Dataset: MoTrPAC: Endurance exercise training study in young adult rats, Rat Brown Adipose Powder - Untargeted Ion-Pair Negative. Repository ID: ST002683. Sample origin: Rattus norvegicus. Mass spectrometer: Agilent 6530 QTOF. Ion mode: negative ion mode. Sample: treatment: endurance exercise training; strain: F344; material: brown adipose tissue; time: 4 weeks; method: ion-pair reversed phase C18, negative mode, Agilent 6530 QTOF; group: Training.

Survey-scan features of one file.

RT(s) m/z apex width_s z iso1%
579 1183.079 5.9e3 5 1 35
579 659.009 4.9e3 6 1 24
579 834.979 4.2e3 8 - -
579 662.052 3.3e3 5 1 25
579 656.032 2.5e3 7 1 24
579 905.129 2.5e3 7 1 49
580 682.128 9.6e3 13 1 27
580 382.099 4.4e3 5 - -
580 1177.066 3.4e3 6 1 39
580 1155.085 2.8e3 5 1 44
580 687.051 2.7e3 5 - -
580 743.985 2.3e3 6 - -
581 810.052 6.3e3 5 - -
581 207.015 3.3e3 5 - -
581 832.032 3.0e3 5 1 27
581 135.030 2.3e3 7 - -
582 1001.088 4.9e3 4 1 37
582 1023.070 4.0e3 4 1 28
583 160.045 6.1e3 5 - -
583 962.067 5.9e3 4 1 28
583 245.022 4.7e3 4 - -
583 115.005 2.8e3 5 - -
583 526.996 2.7e3 7 - -
583 1006.033 2.2e3 4 - -
584 487.973 7.3e3 5 - -
584 678.096 3.7e3 6 1 35
584 424.978 3.5e3 6 - -
584 509.954 3.4e3 5 - -
584 161.915 2.6e3 10 - -
584 242.048 2.4e3 5 - -
584 806.998 2.2e3 4 - -
585 59.015 8.0e3 10 - -
586 137.039 5.6e3 4 - -
586 363.161 3.0e3 4 - -
586 130.945 2.9e3 12 - -
587 827.046 8.6e3 4 1 29
587 764.053 8.5e3 4 - -
587 369.277 4.2e3 8 - -
587 375.227 2.7e3 7 - -
587 1146.068 2.4e3 4 - -
587 849.028 2.4e3 4 - -
588 280.159 3.0e3 54 - -
588 195.994 2.5e3 5 - -
588 457.017 2.2e3 5 - -
588 119.036 2.1e3 8 - -
589 938.004 7.9e3 4 - -
589 959.986 7.5e3 4 - -
589 455.058 4.2e3 5 1 21
589 670.048 2.8e3 5 - -
589 709.113 2.7e3 5 1 25
589 216.911 2.6e3 4 - -
589 1057.953 2.5e3 4 - -
590 1001.985 4.8e3 4 - -
590 1023.967 2.7e3 4 - -
591 696.144 9.5e3 14 1 30
591 904.018 8.3e3 5 1 32
591 760.070 4.2e3 5 - -
591 925.999 3.9e3 4 - -
591 800.035 3.3e3 5 - -
592 806.049 1.0e4 5 1 27
592 1011.180 2.8e3 5 1 56
592 424.125 2.5e3 6 - -
592 1068.121 2.2e3 8 1 49
593 540.054 7.2e3 8 1 18
593 765.062 5.2e3 7 - -
593 768.103 4.0e3 6 1 25
593 749.094 3.7e3 6 1 29
593 891.025 3.1e3 4 1 33
594 725.097 5.7e3 7 1 29
594 338.989 3.4e3 6 - -
594 1004.110 3.1e3 6 1 44
594 1189.113 2.7e3 4 1 28
594 1026.096 2.5e3 5 - -
595 523.990 6.8e3 5 1 19
595 1089.129 4.2e3 5 1 47
595 1129.096 3.6e3 5 1 43
595 1157.093 3.5e3 6 1 43
595 545.974 3.2e3 7 - -
595 1151.074 2.3e3 5 1 32
595 1111.111 2.1e3 4 1 43
596 657.058 6.9e3 7 1 21
596 594.062 5.8e3 7 1 18
596 441.041 4.3e3 7 - -
596 526.964 3.1e3 7 - -
596 868.070 2.6e3 5 - -
596 969.097 2.5e3 6 - -
596 525.948 2.2e3 6 - -
597 897.014 8.2e3 6 1 38
597 1021.090 8.0e3 5 1 30
597 617.960 6.0e3 5 1 18
597 918.997 4.4e3 6 1 25
597 530.007 3.8e3 7 1 23
597 702.938 3.3e3 6 - -
597 1043.073 2.9e3 6 1 31
597 1003.972 2.3e3 6 1 41
598 780.035 5.4e3 5 - -
598 526.968 2.9e3 8 - -
598 773.084 2.5e3 9 1 23
598 553.901 2.3e3 7 - -
599 353.005 4.6e3 6 - -
599 802.014 2.2e3 5 1 31
599 376.118 2.1e3 4 - -
600 609.129 5.1e3 11 1 27
600 640.030 3.2e3 5 - -
601 191.020 7.9e3 7 1 8
601 275.998 3.2e3 6 - -
601 405.074 2.6e3 6 - -
601 297.980 2.4e3 8 - -
601 309.936 2.1e3 6 - -
602 674.084 2.5e3 11 1 38
603 805.146 8.3e3 6 1 50
604 1089.185 4.5e3 6 1 38
604 1111.166 3.2e3 6 1 49
604 389.079 2.7e3 7 - -
605 706.121 5.0e3 6 1 41
605 791.097 2.2e3 6 1 41
606 938.194 1.0e4 6 1 36
606 493.107 8.9e3 5 1 23
606 457.603 4.2e3 5 2 36
606 803.839 4.0e3 10 1 28
607 960.175 2.6e3 6 1 64
608 443.123 2.5e3 5 - -
610 326.193 4.3e3 38 - -
612 455.097 8.2e3 6 1 27
612 124.984 6.3e3 23 - -
612 399.100 5.1e3 6 1 18
612 644.146 3.6e3 5 1 35
612 964.229 3.5e3 6 1 42
613 540.074 2.1e3 6 - -
614 467.182 3.8e3 6 1 30
616 219.978 3.7e3 7 - -
616 141.017 3.6e3 26 - -
617 161.914 2.6e3 27 - -
618 422.087 3.1e3 5 - -
618 143.992 3.0e3 31 - -
618 764.556 2.2e3 22 - -
624 345.135 7.3e3 6 - -
625 325.066 5.2e3 5 - -
625 410.043 3.4e3 6 - -
626 285.073 6.8e3 5 1 30
626 388.060 3.3e3 5 - -
626 495.022 2.4e3 5 - -
630 493.104 3.0e3 6 - -
631 741.808 4.9e3 10 - -
631 650.815 2.6e3 26 - -
631 911.764 2.3e3 12 - -
632 656.830 6.0e3 9 - -
633 600.067 9.0e3 5 - -
633 798.235 7.4e3 5 1 46
633 685.044 6.3e3 6 1 20
633 883.212 5.6e3 5 1 45
633 509.140 4.3e3 7 1 25
633 770.021 3.8e3 7 1 38
633 855.000 3.7e3 5 1 23
633 795.260 3.5e3 5 1 47
633 1081.380 3.4e3 4 1 80
633 764.004 2.5e3 7 1 28
633 530.038 2.4e3 7 - -
633 968.191 2.4e3 5 1 67
633 1053.167 2.4e3 5 1 42
633 1166.359 2.3e3 5 - -
634 512.115 4.7e3 6 1 25
634 231.943 4.1e3 12 - -
634 130.944 3.0e3 13 - -
634 594.050 2.9e3 7 1 28
634 877.194 2.6e3 5 - -
634 443.065 2.5e3 5 - -
634 679.029 2.4e3 7 1 38
634 509.070 2.2e3 7 - -
635 486.876 7.4e3 10 - -
635 401.898 7.2e3 10 - -
635 826.786 3.7e3 13 - -
636 571.854 8.3e3 10 - -
636 612.948 4.7e3 12 - -
636 316.921 4.6e3 30 - -
636 550.084 3.8e3 5 - -
636 465.108 3.6e3 6 - -
636 719.908 3.5e3 8 - -
636 634.931 3.2e3 12 1 22
636 528.101 2.9e3 4 1 20
636 395.882 2.8e3 12 - -
636 720.039 2.6e3 5 1 38
636 565.837 2.5e3 20 - -
637 347.149 7.1e3 5 1 19
637 225.927 4.8e3 13 - -
638 877.923 1.0e4 5 1 19
638 962.901 6.0e3 5 1 20
638 1047.879 4.2e3 6 1 26
638 1151.969 2.3e3 6 1 53
638 1041.862 2.1e3 5 - -
639 1181.044 9.0e3 4 1 42
639 1159.061 4.9e3 4 - -
639 782.133 4.0e3 6 1 35
639 701.952 3.3e3 6 - -
639 1129.986 3.2e3 6 - -
639 786.929 3.0e3 5 1 41
639 1132.856 2.9e3 5 - -
639 1108.006 2.8e3 6 - -
639 679.968 2.6e3 5 - -
639 871.908 2.5e3 5 - -
639 1173.951 2.4e3 5 - -
639 1086.023 2.2e3 5 - -
639 720.967 2.1e3 5 - -
640 708.125 5.4e3 6 1 30
640 793.102 5.4e3 5 1 29
640 771.118 4.1e3 6 1 26
640 878.078 3.2e3 4 1 33
643 1061.064 5.5e3 9 1 58
643 828.113 4.3e3 7 1 39
643 1057.155 3.6e3 9 1 45
643 970.068 2.8e3 7 1 32
643 904.105 2.5e3 7 1 46
643 884.077 2.1e3 8 - -
644 885.092 4.0e3 7 1 35
644 909.663 2.1e3 5 2 93
646 1035.173 8.4e3 8 1 44
646 621.037 2.6e3 9 1 41
647 1146.042 4.0e3 10 - -
647 934.187 2.6e3 5 1 36
648 482.962 4.7e3 11 - -
649 782.134 4.3e3 8 1 40
650 417.119 2.7e3 5 - -
650 162.983 2.6e3 4 - -
652 755.075 3.7e3 6 - -
653 804.885 3.5e3 12 1 38
653 606.932 2.8e3 8 - -
653 621.919 2.6e3 6 1 29
654 1012.983 6.4e3 6 1 28
654 634.930 5.6e3 11 1 20
654 1034.965 5.6e3 8 1 34
654 766.067 5.0e3 6 1 31
654 719.907 4.7e3 13 - -
654 1056.946 4.3e3 7 1 29
654 624.905 3.1e3 9 - -
654 621.894 2.6e3 15 - -
654 697.924 2.4e3 11 - -
654 628.914 2.4e3 10 - -
655 1078.930 3.5e3 7 1 33
655 1100.911 2.2e3 8 - -
656 521.008 3.4e3 7 - -
657 889.862 3.0e3 14 1 18
657 938.022 2.3e3 8 1 53
658 907.094 6.0e3 6 1 52
658 929.075 2.3e3 7 1 72
659 652.046 6.6e3 6 1 16
659 941.031 2.5e3 9 1 56
663 748.115 8.2e3 6 1 32
665 462.192 5.6e3 11 1 24
665 225.927 2.7e3 31 - -
667 772.178 2.4e3 6 - -
668 316.921 3.2e3 20 - -
668 231.944 2.4e3 17 - -
670 401.899 4.4e3 20 - -
671 486.877 4.8e3 20 - -
671 911.765 3.0e3 17 - -
671 996.741 3.0e3 9 - -
672 187.007 5.0e3 4 - -
672 131.945 4.8e3 21 - -
672 459.193 2.8e3 8 1 22
673 100.934 9.6e3 11 - -
673 194.989 5.4e3 8 - -
673 656.832 5.0e3 18 - -
673 571.854 5.0e3 20 - -
673 161.914 4.3e3 12 - -
673 741.809 3.8e3 19 - -
673 822.127 3.7e3 5 1 57
673 116.928 3.7e3 36 - -
673 241.011 3.1e3 7 - -
673 1081.721 2.3e3 16 - -
673 379.297 2.1e3 5 - -
674 800.144 1.0e4 6 1 36
674 115.921 8.1e3 14 - -
674 63.993 6.1e3 9 - -
674 395.150 5.8e3 10 1 23
674 99.926 3.4e3 8 - -
674 826.786 3.1e3 18 - -
674 128.950 2.6e3 7 - -
674 112.986 2.4e3 8 - -
675 125.984 3.5e3 7 - -
675 1042.221 2.9e3 7 1 44
676 1146.068 5.6e3 11 1 41
676 62.988 4.5e3 11 - -
676 561.540 3.5e3 7 2 44
677 126.989 4.1e3 9 - -
677 226.995 4.0e3 7 - -
678 1097.632 3.4e3 5 2 99
679 1093.659 9.8e3 6 1 41
679 1127.095 7.4e3 9 1 40
679 1109.122 6.2e3 6 1 43
679 1131.101 4.5e3 7 1 52
679 546.075 4.2e3 8 2 59
679 1153.084 3.4e3 8 1 43
679 207.012 2.1e3 8 - -
680 1104.147 6.2e3 6 2 87
680 1149.075 3.0e3 8 1 37
680 563.044 2.2e3 7 - -
681 1014.149 5.7e3 7 1 39
681 1115.640 3.5e3 5 1 45
682 940.619 4.3e3 5 1 52
682 941.120 2.4e3 5 2 93
682 951.612 2.3e3 5 1 63
683 867.043 2.6e3 5 1 45
683 1036.129 2.3e3 7 1 43
683 889.027 2.2e3 7 1 49
684 1064.998 8.8e3 6 1 29
684 852.139 6.6e3 6 1 32
685 1149.974 6.0e3 7 1 30
685 1103.142 3.0e3 8 - -
687 415.210 2.5e3 5 - -
688 399.322 7.5e3 7 1 25
688 339.301 3.5e3 6 1 37
688 549.169 2.8e3 6 - -
689 1107.011 4.1e3 6 1 27
689 560.274 2.7e3 7 1 27
690 937.057 7.8e3 6 1 33
690 915.076 6.8e3 6 1 25
690 852.083 6.4e3 6 1 32
690 402.297 5.3e3 8 1 32
690 1022.036 4.7e3 7 1 34
690 471.157 2.7e3 6 1 27
690 1191.992 2.6e3 6 1 41
690 432.180 2.3e3 6 - -
691 1055.347 2.8e3 5 1 66
692 366.265 1.0e4 6 1 29
692 369.239 2.6e3 7 1 38
692 882.080 2.5e3 7 1 48
694 637.287 3.0e3 5 - -
694 919.024 2.1e3 6 1 51
695 316.921 7.4e3 45 - -
695 866.160 3.9e3 8 1 41
695 818.013 3.9e3 10 2 57
699 1122.187 8.5e3 7 1 46
699 343.260 2.3e3 6 - -
700 1144.170 3.3e3 7 1 45
701 168.990 6.9e3 5 - -
701 477.184 6.4e3 6 1 21
704 784.150 5.5e3 6 1 34
704 380.034 2.6e3 5 - -
705 357.312 3.8e3 8 1 23
707 201.023 1.0e4 6 - -
707 756.184 2.6e3 6 - -
708 725.117 4.6e3 9 2 55
709 485.334 3.3e3 8 - -
710 259.002 3.1e3 6 - -
711 822.134 4.4e3 5 1 30
715 741.809 7.0e3 32 1 10
715 244.986 5.7e3 9 - -
716 401.899 6.8e3 42 - -
716 180.990 2.4e3 11 - -
718 571.854 8.0e3 33 1 8
718 656.831 7.6e3 36 1 8
718 343.260 4.9e3 8 1 27
719 826.786 5.7e3 31 - -
719 996.741 5.1e3 27 - -
719 1166.697 3.7e3 21 1 15
722 357.312 3.8e3 6 1 40
723 911.764 5.2e3 31 - -
723 1081.719 4.2e3 26 - -
724 486.876 8.6e3 37 - -
724 955.971 3.2e3 4 - -
724 1062.017 2.8e3 3 - -
724 1051.944 2.5e3 3 - -
725 231.943 4.6e3 40 - -
726 432.272 7.1e3 7 1 40
726 1160.678 2.5e3 5 - -
727 141.018 4.7e3 8 - -
727 905.747 3.6e3 6 - -
727 1075.702 3.0e3 5 - -
727 305.022 2.5e3 11 - -
727 387.024 2.3e3 38 - -
728 545.017 2.6e3 14 - -
729 222.953 8.2e3 10 - -
729 381.011 6.5e3 11 1 23
729 383.985 5.6e3 11 - -
729 301.982 4.2e3 13 - -
729 463.015 4.2e3 14 - -
729 143.992 3.6e3 11 - -
729 729.775 3.2e3 14 - -
729 1069.684 2.8e3 17 - -
729 386.959 2.3e3 10 - -
729 541.974 2.2e3 6 - -
729 468.962 2.2e3 13 - -
730 299.007 8.4e3 9 1 14
730 374.993 6.8e3 9 - -
730 377.968 5.3e3 7 - -
730 456.998 4.1e3 8 1 24
730 459.971 3.4e3 9 - -
730 858.132 3.0e3 7 1 39
730 539.002 2.7e3 10 - -
730 234.977 2.3e3 15 - -
730 423.004 2.1e3 16 - -
731 474.843 3.6e3 11 - -
731 808.031 2.7e3 10 1 23
731 380.942 2.7e3 8 - -
731 389.866 2.4e3 9 - -
732 395.882 7.7e3 23 - -
733 310.905 5.9e3 19 - -
733 559.820 4.4e3 9 - -
733 814.754 3.0e3 18 - -
733 899.729 2.5e3 19 - -
